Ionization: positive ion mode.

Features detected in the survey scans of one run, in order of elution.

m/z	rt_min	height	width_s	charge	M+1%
700.620	17.65	3.4e1	3	-	-
570.548	17.65	2.9e1	4	-	-
535.463	17.65	2.8e1	3	-	-
569.438	17.65	2.1e1	7	-	-
500.479	17.65	1.4e1	4	-	-
710.609	17.66	6.1e1	3	-	-
716.615	17.66	5.4e1	7	-	-
977.702	17.66	2.8e1	3	-	-
512.470	17.66	2.5e1	4	-	-
768.639	17.66	2.3e1	5	-	-
401.911	17.67	5.4e1	7	-	-
1246.638	17.67	4.8e1	8	-	-
540.506	17.67	4.6e1	3	-	-
744.650	17.67	3.8e1	5	-	-
556.525	17.67	2.1e1	2	-	-
751.657	17.67	1.7e1	5	-	-
741.811	17.67	6.1e1	7	-	-
653.592	17.67	4.2e1	4	-	-
667.538	17.67	4.0e1	3	-	-
600.502	17.67	3.9e1	6	-	-
1217.660	17.67	2.9e1	7	-	-
525.474	17.67	2.4e1	6	-	-
1178.663	17.68	6.0e1	7	-	-
1021.555	17.68	5.0e1	7	-	-
745.611	17.68	3.4e1	4	-	-
585.467	17.68	3.3e1	5	-	-
1149.702	17.68	3.2e1	9	-	-
547.457	17.68	2.9e1	4	-	-
1586.534	17.68	2.2e1	4	-	-
909.693	17.68	2.1e1	5	-	-
1013.729	17.69	4.6e1	11	-	-
1314.600	17.69	3.8e1	5	-	-
834.649	17.69	3.5e1	5	-	-
102.095	17.69	2.4e1	15	-	-
822.891	17.69	1.9e1	5	-	-
659.554	17.70	5.3e1	4	-	-
945.742	17.70	4.7e1	11	-	-
615.499	17.70	4.2e1	4	-	-
1382.603	17.70	3.4e1	6	-	-
703.623	17.70	2.9e1	5	-	-
1007.666	17.70	1.6e1	6	-	-
724.633	17.71	5.7e1	4	-	-
1074.634	17.71	4.9e1	8	-	-
1142.613	17.71	4.4e1	6	-	-
1278.575	17.71	3.8e1	9	-	-
1314.614	17.71	3.7e1	10	-	-
669.537	17.71	3.2e1	4	-	-
738.648	17.71	2.6e1	4	-	-
977.687	17.71	2.4e1	3	-	-
1518.545	17.71	1.7e1	3	-	-
546.453	17.72	4.3e1	6	-	-
1221.647	17.72	3.7e1	3	-	-
651.613	17.72	3.7e1	5	-	-
826.636	17.72	3.0e1	5	-	-
700.607	17.72	5.9e1	3	-	-
554.515	17.72	5.9e1	7	-	-
568.533	17.72	5.8e1	4	-	-
670.573	17.72	4.9e1	6	-	-
103.959	17.72	4.6e1	3	-	-
684.579	17.72	4.5e1	5	-	-
1006.657	17.72	4.3e1	7	-	-
559.452	17.72	2.8e1	4	-	-
727.628	17.72	2.2e1	6	-	-
1211.614	17.72	2.0e1	5	-	-
687.590	17.73	5.1e1	4	-	-
691.617	17.73	3.7e1	5	-	-
1081.702	17.73	3.4e1	6	-	-
870.697	17.74	6.1e1	6	-	-
540.508	17.74	5.7e1	5	-	-
877.753	17.74	5.5e1	5	-	-
642.538	17.74	4.9e1	6	-	-
567.528	17.74	4.5e1	5	-	-
551.481	17.74	3.9e1	5	-	-
537.475	17.74	3.7e1	9	-	-
533.437	17.74	2.9e1	7	-	-
535.449	17.74	2.8e1	3	-	-
605.526	17.75	5.8e1	5	3	117
538.488	17.75	5.4e1	5	-	-
103.963	17.75	5.3e1	3	-	-
575.487	17.75	5.2e1	9	-	-
603.517	17.75	4.8e1	5	-	-
732.645	17.75	4.8e1	4	-	-
526.483	17.75	4.1e1	5	-	-
560.473	17.75	3.7e1	5	-	-
496.447	17.75	2.6e1	11	-	-
498.460	17.75	2.4e1	4	-	-
518.429	17.75	2.2e1	4	-	-
650.793	17.75	2.2e1	5	-	-
480.421	17.75	2.1e1	4	-	-
401.918	17.76	5.6e1	3	-	-
718.672	17.76	5.0e1	3	-	-
579.515	17.76	4.9e1	4	-	-
553.509	17.76	3.9e1	7	-	-
539.494	17.76	3.7e1	4	-	-
413.246	17.76	3.4e1	2	-	-
304.960	17.76	2.1e1	5	-	-
550.497	17.77	6.2e1	5	-	-
617.527	17.77	6.2e1	6	-	-
643.536	17.77	5.9e1	7	-	-
700.595	17.77	4.6e1	4	-	-
561.464	17.77	4.3e1	9	-	-
726.611	17.77	3.8e1	4	-	-
1006.669	17.77	3.4e1	3	-	-
699.575	17.77	3.3e1	4	-	-
841.725	17.77	2.4e1	4	-	-
1181.625	17.77	2.2e1	4	-	-
1317.569	17.77	1.9e1	4	-	-
530.806	17.78	3.4e1	4	-	-
553.498	17.78	3.4e1	6	-	-
512.479	17.78	2.6e1	6	-	-
851.645	17.78	2.5e1	4	-	-
712.838	17.78	1.7e1	8	-	-
582.807	17.78	1.7e1	3	-	-
828.678	17.78	1.2e1	3	-	-
633.547	17.78	6.0e1	3	-	-
536.472	17.78	5.3e1	10	-	-
679.622	17.78	4.6e1	3	-	-
522.460	17.78	4.3e1	10	-	-
326.860	17.78	2.9e1	6	-	-
588.498	17.79	5.4e1	9	-	-
698.590	17.79	4.6e1	5	-	-
613.491	17.79	3.7e1	5	-	-
190.977	17.82	5.8e1	2	-	-
103.510	17.83	3.5e1	2	-	-
215.884	17.83	2.6e1	4	-	-
195.987	17.83	2.1e1	4	-	-
370.814	17.84	5.4e1	7	-	-
145.931	17.84	4.6e1	5	-	-
138.972	17.84	3.5e1	3	-	-
114.973	17.84	3.3e1	4	-	-
246.863	17.84	3.1e1	6	-	-
130.011	17.85	3.0e1	3	-	-
108.969	17.85	2.2e1	3	-	-
312.789	17.87	3.1e1	5	-	-
212.879	17.87	2.3e1	3	-	-
413.727	17.88	3.0e1	3	-	-
558.624	17.88	1.8e1	4	-	-
139.469	17.88	1.7e1	5	-	-
199.984	17.88	1.6e1	2	-	-
131.934	17.89	5.9e1	5	-	-
126.968	17.89	3.4e1	9	-	-
133.932	17.89	2.7e1	3	-	-
137.970	17.89	2.5e1	5	-	-
456.722	17.89	1.1e1	4	-	-
143.039	17.90	1.6e1	3	-	-
358.795	17.91	5.2e1	4	-	-
270.874	17.91	4.9e1	4	-	-
259.879	17.91	4.5e1	5	-	-
143.959	17.91	4.5e1	2	-	-
155.983	17.91	2.6e1	7	-	-
145.933	17.92	5.5e1	9	-	-
131.971	17.92	2.3e1	5	-	-
163.991	17.92	2.0e1	4	-	-
537.670	17.92	1.2e1	3	-	-
218.856	17.92	9.1e0	5	-	-
130.009	17.93	2.6e1	10	-	-
117.936	17.93	2.2e1	5	-	-
151.949	17.93	1.6e1	3	-	-
156.966	17.94	5.0e1	5	-	-
262.846	17.94	3.0e1	6	-	-
276.878	17.94	2.0e1	4	-	-
127.973	17.94	1.9e1	4	-	-
110.523	17.94	3.2e1	6	-	-
144.982	17.94	2.3e1	3	-	-
176.969	17.94	1.6e1	5	-	-
148.971	17.94	1.1e1	4	-	-
167.986	17.94	9.1e0	3	-	-
112.962	17.95	5.6e1	14	-	-
304.876	17.95	3.3e1	10	-	-
110.525	17.95	2.9e1	14	-	-
102.015	17.95	2.2e1	9	-	-
127.459	17.95	1.9e1	4	-	-
169.975	17.96	6.0e1	12	-	-
408.766	17.96	4.9e1	10	-	-
126.962	17.96	3.3e1	8	-	-
136.459	17.96	8.1e0	3	-	-
575.621	17.96	7.1e0	4	-	-
115.970	17.98	4.1e1	3	-	-
185.916	17.98	1.9e1	2	2	37
311.835	17.98	8.1e0	4	-	-
263.853	17.99	3.0e1	7	-	-
117.970	17.99	1.2e1	6	-	-
243.886	17.99	1.0e1	4	-	-
105.969	17.99	7.1e0	3	-	-
149.951	17.99	3.2e1	5	-	-
236.938	17.99	1.9e1	5	-	-
275.880	18.00	4.3e1	8	-	-
158.001	18.00	2.8e1	3	-	-
140.959	18.00	2.5e1	6	-	-
206.926	18.00	1.4e1	3	-	-
206.429	18.00	1.3e1	5	-	-
210.917	18.01	3.5e1	6	-	-
133.972	18.01	2.0e1	8	-	-
414.718	18.02	5.0e1	3	-	-
144.983	18.02	2.7e1	4	-	-
125.472	18.02	2.2e1	6	-	-
318.782	18.02	1.3e1	6	-	-
171.992	18.03	5.6e1	7	-	-
102.019	18.03	2.3e1	3	-	-
218.864	18.03	1.0e1	4	-	-
